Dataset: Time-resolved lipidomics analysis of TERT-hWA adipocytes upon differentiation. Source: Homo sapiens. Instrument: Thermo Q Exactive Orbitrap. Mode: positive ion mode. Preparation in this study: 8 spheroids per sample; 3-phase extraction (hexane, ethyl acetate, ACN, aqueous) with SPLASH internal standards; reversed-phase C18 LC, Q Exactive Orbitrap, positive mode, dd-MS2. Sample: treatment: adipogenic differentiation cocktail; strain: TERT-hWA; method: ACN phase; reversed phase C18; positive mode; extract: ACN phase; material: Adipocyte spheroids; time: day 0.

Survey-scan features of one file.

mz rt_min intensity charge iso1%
281.1653 27.19 1.3e5 - -
277.1418 27.19 1.3e5 - -
326.2690 27.19 9.9e4 - -
283.1903 27.19 8.6e4 - -
293.2101 27.19 8.5e4 - -
283.1755 27.19 6.9e4 - -
332.8402 27.19 6.6e4 - -
377.2690 27.19 6.6e4 - -
585.4502 27.19 6.6e4 - -
290.2774 27.19 5.5e4 - -
408.3325 27.19 4.6e4 - -
392.2288 27.24 7.4e4 - -
646.4601 27.24 7.4e4 - -
353.1940 27.24 6.0e4 - -
339.1785 27.24 5.8e4 - -
330.1913 27.24 5.3e4 - -
433.3318 27.28 1.2e5 - -
304.2124 27.28 5.8e4 - -
308.1707 27.28 4.9e4 - -
546.3438 27.32 1.4e5 - -
302.1966 27.32 1.2e5 - -
265.1802 27.32 1.2e5 - -
260.1941 27.32 8.9e4 - -
638.6570 27.32 6.3e4 - -
560.4236 27.32 6.0e4 - -
273.1391 27.32 5.9e4 - -
538.1462 27.32 5.9e4 - -
391.3113 27.32 5.8e4 - -
322.2956 27.32 5.6e4 - -
666.6880 27.32 5.3e4 - -
344.2068 27.32 5.2e4 - -
280.1756 27.32 4.8e4 - -
311.2206 27.37 7.5e4 - -
456.8474 27.37 6.9e4 - -
300.2170 27.37 6.1e4 - -
536.8037 27.37 6.1e4 - -
305.2527 27.41 1.3e5 - -
411.1729 27.41 1.3e5 - -
476.4192 27.41 6.8e4 - -
391.2583 27.41 6.7e4 - -
594.6025 27.41 6.6e4 - -
336.2383 27.41 5.8e4 - -
291.1942 27.41 5.3e4 - -
389.1124 27.41 5.3e4 - -
688.5213 27.41 5.0e4 - -
428.1994 27.45 1.6e5 - -
284.2668 27.45 1.1e5 - -
665.4614 27.45 7.6e4 - -
252.0507 27.45 6.7e4 - -
346.0319 27.45 5.5e4 - -
286.1653 27.45 5.4e4 - -
415.3166 27.45 5.0e4 - -
409.9181 27.45 4.8e4 - -
365.1939 27.45 4.6e4 - -
389.3465 27.50 9.2e4 - -
328.2485 27.50 6.5e4 - -
387.1360 27.50 5.6e4 - -
659.5141 27.50 4.9e4 - -
360.2374 27.50 4.6e4 - -
439.3830 27.54 1.6e5 - -
324.2750 27.54 1.6e5 - -
313.2740 27.54 1.2e5 - -
295.2270 27.54 1.0e5 - -
349.2373 27.54 7.1e4 - -
386.9190 27.54 6.6e4 - -
300.2536 27.54 5.6e4 - -
252.2173 27.54 4.6e4 - -
321.2406 27.59 8.0e4 - -
303.9852 27.59 7.2e4 - -
271.2272 27.59 7.1e4 - -
292.1757 27.59 5.4e4 - -
483.8655 27.59 5.3e4 - -
364.2336 27.67 8.6e4 - -
286.2017 27.67 7.6e4 - -
295.1900 27.67 6.9e4 - -
626.2132 27.67 6.3e4 - -
258.2069 27.67 5.7e4 - -
307.3042 27.67 4.9e4 - -
339.2889 27.67 4.9e4 - -
309.2276 27.72 1.2e5 - -
479.3936 27.72 1.1e5 - -
376.2334 27.72 1.0e5 - -
368.2925 27.72 8.8e4 - -
326.2544 27.72 6.3e4 - -
418.2439 27.72 5.5e4 - -
588.5530 27.72 5.5e4 - -
278.1603 27.72 5.3e4 - -
451.3621 27.72 5.1e4 - -
307.1520 27.72 4.9e4 - -
330.1702 27.76 9.6e4 - -
359.8592 27.76 7.4e4 - -
269.0746 27.81 5.3e4 - -
276.1809 27.85 9.2e4 - -
531.4781 27.85 7.9e4 - -
362.2276 27.85 6.6e4 - -
672.5265 27.85 6.0e4 - -
308.1707 27.85 5.6e4 - -
253.1207 27.85 5.4e4 - -
320.8717 27.89 1.0e5 - -
347.8905 27.89 9.0e4 - -
278.2694 27.89 7.8e4 - -
407.2796 27.89 7.4e4 - -
628.1940 27.89 6.5e4 - -
290.2774 27.89 5.8e4 - -
374.2176 27.89 5.2e4 - -
287.1477 27.89 4.8e4 - -
493.8947 27.89 4.4e4 - -
257.1903 27.94 1.3e5 - -
306.2427 27.94 7.2e4 - -
348.2022 27.94 6.7e4 - -
346.0320 27.94 5.5e4 - -
330.1914 27.94 5.4e4 - -
356.2795 27.98 1.6e5 - -
334.1864 27.98 1.4e5 - -
301.9884 27.98 6.9e4 - -
272.2588 27.98 6.6e4 - -
453.3986 28.03 9.2e4 - -
290.9526 28.03 5.8e4 - -
300.2537 28.03 5.3e4 - -
688.5214 28.03 4.9e4 - -
315.2534 28.07 1.6e5 - -
289.9319 28.07 1.4e5 - -
750.5595 28.07 9.0e4 - -
387.1362 28.07 5.8e4 - -
334.8374 28.07 5.7e4 - -
371.1015 28.07 5.4e4 - -
380.2800 28.12 1.4e5 - -
260.1497 28.12 1.2e5 - -
290.1602 28.12 1.1e5 - -
298.2460 28.12 7.8e4 - -
330.2642 28.12 6.5e4 - -
286.2745 28.12 5.3e4 - -
338.2692 28.16 1.4e5 - -
319.2846 28.16 7.1e4 - -
311.2947 28.16 6.4e4 - -
367.2102 28.16 5.3e4 - -
400.8848 28.20 6.6e4 - -
278.1604 28.20 5.8e4 - -
363.2311 28.25 4.5e4 - -
425.9070 28.29 7.3e4 - -
352.2340 28.29 6.6e4 - -
305.1721 28.29 5.5e4 - -
408.3325 28.29 5.4e4 - -
341.1575 28.34 1.6e5 - -
335.2215 28.34 1.5e5 - -
309.1678 28.34 9.1e4 - -
380.2285 28.34 8.0e4 - -
563.3709 28.34 7.5e4 - -
378.2128 28.38 1.5e5 - -
333.3001 28.38 1.2e5 - -
317.3054 28.38 1.1e5 - -
264.9102 28.38 7.8e4 - -
281.2110 28.38 5.8e4 - -
291.1567 28.38 5.7e4 - -
365.3460 28.38 5.2e4 - -
323.1822 28.38 4.9e4 - -
272.1496 28.42 1.6e5 - -
332.9994 28.42 1.1e5 - -
420.2601 28.42 7.7e4 - -
273.1391 28.42 6.8e4 - -
441.2107 28.42 6.4e4 - -
257.2114 28.42 6.2e4 - -
360.2376 28.47 5.9e4 - -
430.1260 28.47 5.1e4 - -
281.2478 28.51 1.4e5 - -
359.2057 28.51 5.0e4 - -
513.4200 28.56 1.1e5 - -
299.2584 28.56 9.2e4 - -
321.2058 28.56 7.4e4 - -
702.5371 28.56 7.3e4 - -
297.2057 28.56 6.5e4 - -
378.3215 28.56 6.4e4 - -
346.0321 28.56 5.8e4 - -
292.1756 28.56 5.5e4 - -
256.1625 28.56 5.0e4 - -
336.2021 28.60 1.4e5 - -
262.1653 28.60 1.2e5 - -
538.1642 28.60 7.8e4 - -
341.0939 28.60 7.4e4 - -
291.8717 28.60 7.0e4 - -
672.5264 28.60 6.1e4 - -
274.1716 28.64 5.5e4 - -
594.6026 28.64 4.9e4 - -
288.1808 28.69 1.2e5 - -
276.8788 28.69 8.9e4 - -
332.8402 28.69 5.5e4 - -
352.2482 28.73 1.4e5 - -
470.2465 28.73 1.0e5 - -
278.1318 28.73 1.0e5 - -
374.3270 28.73 6.7e4 - -
536.8036 28.73 5.5e4 - -
455.2259 28.73 5.3e4 - -
527.4357 28.78 1.4e5 - -
300.1811 28.78 6.8e4 - -
301.1636 28.78 6.6e4 - -
329.2110 28.78 6.3e4 - -
468.8731 28.78 5.8e4 - -
405.2640 28.78 5.7e4 - -
584.4742 28.82 1.6e5 - -
314.1964 28.82 1.5e5 - -
285.9649 28.82 1.1e5 - -
389.1124 28.82 5.6e4 - -
688.5221 28.82 5.4e4 - -
253.1207 28.82 5.3e4 - -
274.1887 28.87 8.1e4 - -
638.6573 28.87 5.8e4 - -
395.3566 28.91 1.4e5 - -
352.3062 28.91 1.3e5 - -
295.1157 28.91 1.3e5 - -
498.4007 28.91 7.9e4 - -
309.2839 28.91 7.6e4 - -
366.2643 28.95 1.3e5 - -
270.2795 28.95 1.1e5 - -
341.1946 28.95 8.1e4 - -
258.1705 28.95 7.4e4 - -
316.2121 28.95 6.2e4 - -
305.1722 28.95 5.0e4 - -
279.2322 29.00 1.6e5 - -
450.3584 29.00 1.5e5 - -
386.1518 29.00 1.4e5 - -
320.2435 29.00 8.3e4 - -
402.8249 29.00 7.4e4 - -
253.1050 29.00 7.3e4 - -
310.2007 29.00 7.2e4 - -
279.1803 29.00 7.1e4 - -
255.1959 29.04 1.3e5 - -
322.2956 29.04 6.4e4 - -
374.2177 29.04 6.2e4 - -
339.1785 29.04 6.0e4 - -
284.3315 29.04 5.4e4 - -
262.0507 29.09 1.5e5 - -
320.2071 29.09 1.0e5 - -
524.8347 29.09 6.1e4 - -
480.1586 29.13 8.6e4 - -
377.3268 29.13 8.4e4 - -
448.3510 29.13 8.1e4 - -
388.8595 29.13 7.8e4 - -
464.2936 29.13 7.3e4 - -
283.1156 29.17 1.3e5 - -
285.2427 29.17 7.5e4 - -
468.8156 29.17 6.9e4 - -
284.2223 29.17 5.7e4 - -
311.1845 29.22 8.9e4 - -
276.2174 29.22 7.6e4 - -
497.3981 29.22 7.3e4 - -
272.2225 29.22 7.2e4 - -
285.2062 29.22 5.8e4 - -
476.4187 29.22 5.2e4 - -
415.3167 29.22 5.1e4 - -
362.2167 29.26 1.3e5 - -
303.2898 29.26 9.3e4 - -
300.2170 29.26 6.4e4 - -
332.0059 29.31 1.0e5 - -
276.2619 29.31 5.8e4 - -
323.1822 29.31 5.4e4 - -
281.2108 29.31 5.2e4 - -
493.8946 29.31 4.8e4 - -
256.1548 29.31 4.7e4 - -
258.2068 29.35 5.4e4 - -
751.5627 29.35 5.3e4 - -
568.3252 29.35 5.1e4 - -
331.2236 29.40 1.0e5 - -
497.4251 29.40 8.7e4 - -
557.4461 29.40 8.0e4 - -
285.1693 29.40 7.6e4 - -
353.1940 29.40 6.6e4 - -
463.1315 29.40 6.4e4 - -
280.1756 29.40 5.9e4 - -
304.2125 29.40 5.5e4 - -
329.2107 29.40 5.2e4 - -
301.9007 29.44 1.2e5 - -
257.2114 29.44 5.7e4 - -
290.9527 29.44 5.6e4 - -
353.2302 29.44 5.5e4 - -
302.1589 29.44 5.4e4 - -
297.2056 29.44 5.2e4 - -
563.8222 29.48 5.6e4 - -
478.1789 29.53 9.6e4 - -
399.2003 29.53 7.8e4 - -
388.2547 29.53 7.4e4 - -
355.1733 29.53 6.8e4 - -
585.4770 29.53 5.3e4 - -
269.1750 29.57 1.2e5 - -
613.1841 29.57 7.2e4 - -
268.1992 29.57 5.3e4 - -
286.1653 29.62 5.3e4 - -
344.1049 29.66 1.2e5 - -
330.1912 29.71 6.0e4 - -
307.1521 29.71 5.9e4 - -
341.2677 29.71 5.9e4 - -
372.0663 29.71 5.1e4 - -
256.2638 29.75 1.3e5 - -
400.2975 29.79 7.6e4 - -
281.0999 29.79 4.5e4 - -
267.2320 29.84 7.5e4 - -
477.3334 29.84 6.1e4 - -
409.9184 29.84 5.9e4 - -
300.2538 29.84 5.8e4 - -
258.2069 29.84 5.1e4 - -
267.1580 29.88 1.4e5 - -
330.2643 29.88 5.6e4 - -
268.1757 29.93 8.5e4 - -
309.2839 29.93 6.8e4 - -
628.1942 29.93 5.5e4 - -
439.2313 29.93 5.1e4 - -
409.3726 29.97 8.4e4 - -
387.1363 29.97 5.8e4 - -
688.5213 29.97 5.2e4 - -
334.2953 29.97 4.9e4 - -
658.5110 30.02 1.4e5 - -
357.9194 30.02 7.1e4 - -
441.2107 30.02 6.7e4 - -
524.3960 30.02 5.3e4 - -
374.2176 30.02 5.1e4 - -
292.1758 30.02 4.8e4 - -
306.2425 30.06 5.9e4 - -
362.2268 30.06 5.4e4 - -
274.8817 30.10 1.2e5 - -
400.2336 30.10 1.1e5 - -
346.0321 30.10 7.4e4 - -
257.2115 30.10 5.4e4 - -
442.3020 30.15 1.1e5 - -
256.1758 30.15 9.6e4 - -
626.2124 30.15 8.3e4 - -
563.8222 30.15 5.4e4 - -
748.8556 30.15 5.4e4 - -
302.1597 30.15 4.9e4 - -
553.1985 30.19 7.9e4 - -
257.0999 30.19 7.8e4 - -
495.8345 30.19 7.0e4 - -
344.0352 30.19 6.1e4 - -
327.1785 30.24 1.0e5 - -
276.1447 30.24 6.3e4 - -
265.1421 30.28 1.0e5 - -
315.1500 30.28 7.6e4 - -
646.4602 30.28 6.3e4 - -
386.9190 30.28 5.4e4 - -
374.0636 30.28 5.1e4 - -
493.4452 30.28 4.8e4 - -
291.1942 30.28 4.4e4 - -
470.8125 30.33 7.3e4 - -
388.8595 30.33 6.1e4 - -
285.2061 30.33 4.7e4 - -
381.3412 30.37 6.5e4 - -
357.2037 30.37 5.6e4 - -
402.3581 30.37 5.2e4 - -
555.4665 30.41 6.9e4 - -
355.1734 30.41 5.8e4 - -
442.2150 30.41 4.6e4 - -
339.1419 30.46 1.5e5 - -
336.2383 30.46 5.3e4 - -
288.2172 30.46 5.2e4 - -
297.1689 30.50 8.9e4 - -
761.2215 30.50 6.9e4 - -
628.1940 30.50 6.3e4 - -
363.3110 30.50 5.9e4 - -
644.4954 30.55 1.0e5 - -
300.1810 30.55 5.6e4 - -
659.5135 30.55 5.4e4 - -
476.4192 30.55 5.2e4 - -
308.9406 30.59 1.4e5 - -
306.1914 30.59 9.4e4 - -
291.1569 30.63 5.6e4 - -
322.2957 30.63 5.3e4 - -
278.1602 30.63 5.3e4 - -
365.1938 30.63 5.2e4 - -
323.1823 30.63 4.7e4 - -
252.9976 30.68 1.6e5 - -
462.1472 30.68 1.0e5 - -
271.1532 30.68 1.0e5 - -
267.2687 30.68 6.5e4 - -
585.4770 30.68 5.0e4 - -
284.2223 30.68 4.5e4 - -
384.2081 30.72 1.4e5 - -
371.8852 30.72 5.5e4 - -
297.2056 30.72 5.2e4 - -
480.8414 30.81 1.5e5 - -
571.4619 30.81 1.2e5 - -
323.1470 30.81 1.2e5 - -
407.2796 30.81 6.9e4 - -
563.3704 30.81 6.2e4 - -
258.2068 30.81 5.9e4 - -
534.8634 30.85 1.3e5 - -
439.8725 30.85 6.2e4 - -
832.2418 30.85 5.9e4 - -
269.0746 30.90 6.5e4 - -
338.2323 30.94 9.4e4 - -
309.1313 30.99 1.2e5 - -
498.4007 30.99 6.7e4 - -
305.1722 30.99 6.1e4 - -
560.5216 30.99 6.0e4 - -
524.8348 30.99 5.9e4 - -
346.0321 30.99 5.8e4 - -
468.8730 30.99 5.6e4 - -
307.1520 30.99 5.5e4 - -
381.1890 31.03 1.0e5 - -
456.2303 31.03 7.4e4 - -
774.2741 31.03 6.4e4 - -
536.8608 31.03 6.1e4 - -
381.3413 31.03 6.0e4 - -
